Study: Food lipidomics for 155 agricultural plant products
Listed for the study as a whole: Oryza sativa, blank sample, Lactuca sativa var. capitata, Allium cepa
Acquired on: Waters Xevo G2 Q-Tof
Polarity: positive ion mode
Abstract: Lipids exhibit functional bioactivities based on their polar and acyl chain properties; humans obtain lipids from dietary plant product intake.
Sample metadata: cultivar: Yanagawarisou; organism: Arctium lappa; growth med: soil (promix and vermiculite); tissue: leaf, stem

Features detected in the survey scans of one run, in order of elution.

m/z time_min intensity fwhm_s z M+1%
989.042 1.71 4.6e2 3 - -
479.302 1.71 3.7e2 2 - -
619.430 1.71 1.2e3 4 1 44
584.418 1.71 1.2e3 2 - -
149.025 1.71 6.3e2 1 - -
170.123 1.71 5.6e2 3 - -
984.558 1.71 5.1e2 1 2 66
616.414 1.71 3.0e2 2 - -
302.305 1.72 1.4e3 4 - -
272.261 1.72 8.5e2 2 - -
188.958 1.72 8.4e2 4 - -
989.063 1.72 4.9e2 3 2 104
712.487 1.72 4.6e2 2 - -
303.313 1.72 2.9e2 2 - -
190.958 1.73 5.7e2 6 - -
989.303 1.73 5.5e2 2 - -
585.411 1.73 2.8e2 2 - -
478.297 1.73 6.3e2 4 - -
989.801 1.74 2.9e2 2 - -
181.125 1.74 6.2e2 2 - -
633.422 1.74 3.6e2 1 - -
984.810 1.74 3.4e2 4 - -
521.351 1.75 6.6e2 2 - -
602.414 1.75 6.2e2 4 - -
848.505 1.75 3.5e2 2 - -
600.408 1.75 3.4e2 2 - -
229.119 1.75 3.1e2 2 - -
763.422 1.75 2.8e2 2 - -
758.460 1.75 2.9e2 3 - -
409.277 1.75 1.2e3 2 - -
147.934 1.75 9.5e2 3 - -
586.434 1.75 3.1e2 5 - -
599.409 1.76 5.2e2 2 - -
840.549 1.76 1.3e3 3 - -
574.373 1.76 4.6e2 3 - -
118.086 1.76 4.0e2 4 - -
391.279 1.76 3.9e2 2 - -
633.406 1.76 3.5e2 4 - -
279.232 1.76 3.2e2 3 - -
857.539 1.77 5.7e2 4 - -
585.430 1.77 5.6e2 3 - -
275.156 1.77 4.3e2 3 - -
841.537 1.77 4.1e2 2 - -
293.202 1.77 3.6e2 5 - -
620.415 1.77 5.7e2 5 - -
861.495 1.77 4.6e2 2 - -
602.444 1.77 4.3e2 6 - -
838.532 1.78 7.9e2 5 - -
499.324 1.78 5.8e2 4 - -
845.488 1.78 4.5e2 3 - -
319.204 1.78 4.4e2 2 - -
512.417 1.78 3.2e2 3 - -
856.537 1.78 8.2e2 7 - -
188.958 1.78 7.9e2 2 - -
211.134 1.78 5.4e2 3 - -
349.253 1.78 5.0e2 6 - -
843.487 1.78 4.6e2 4 - -
575.387 1.78 4.3e2 2 - -
340.389 1.78 4.2e2 3 - -
839.523 1.78 3.8e2 5 - -
263.240 1.78 3.4e2 4 - -
848.488 1.78 3.2e2 3 1 54
532.354 1.79 1.2e3 4 - -
547.362 1.79 1.0e3 4 - -
174.129 1.79 5.7e2 5 - -
356.278 1.79 5.3e2 5 - -
585.419 1.79 3.7e2 4 - -
763.433 1.79 3.1e2 3 - -
365.269 1.79 3.0e2 4 - -
534.365 1.80 1.4e3 4 1 38
518.340 1.80 1.1e3 5 1 52
743.483 1.80 1.1e3 6 1 38
854.520 1.80 7.5e2 5 - -
748.445 1.80 4.3e2 4 1 60
539.316 1.81 1.1e3 4 - -
845.506 1.81 7.4e2 3 - -
575.362 1.81 5.2e2 4 - -
519.337 1.81 3.1e2 4 - -
747.428 1.82 1.1e3 6 - -
672.429 1.82 6.3e2 3 - -
838.500 1.82 4.6e2 3 - -
601.426 1.83 1.2e3 6 - -
203.180 1.83 5.7e2 4 - -
634.424 1.83 3.9e2 6 - -
672.397 1.83 3.8e2 5 - -
840.547 1.84 6.3e2 5 - -
998.806 1.84 5.7e2 3 - -
999.310 1.85 1.3e3 5 2 66
999.063 1.85 1.2e3 3 2 83
275.199 1.85 8.3e2 4 - -
985.301 1.86 8.2e2 3 - -
584.412 1.86 5.1e2 8 - -
985.822 1.86 3.9e2 2 - -
758.475 1.87 1.1e3 4 1 34
985.055 1.87 8.5e2 2 - -
997.048 1.87 6.5e2 4 - -
321.220 1.87 3.0e2 3 - -
487.308 1.87 2.8e2 2 - -
985.316 1.87 1.1e3 4 - -
355.292 1.87 7.6e2 3 - -
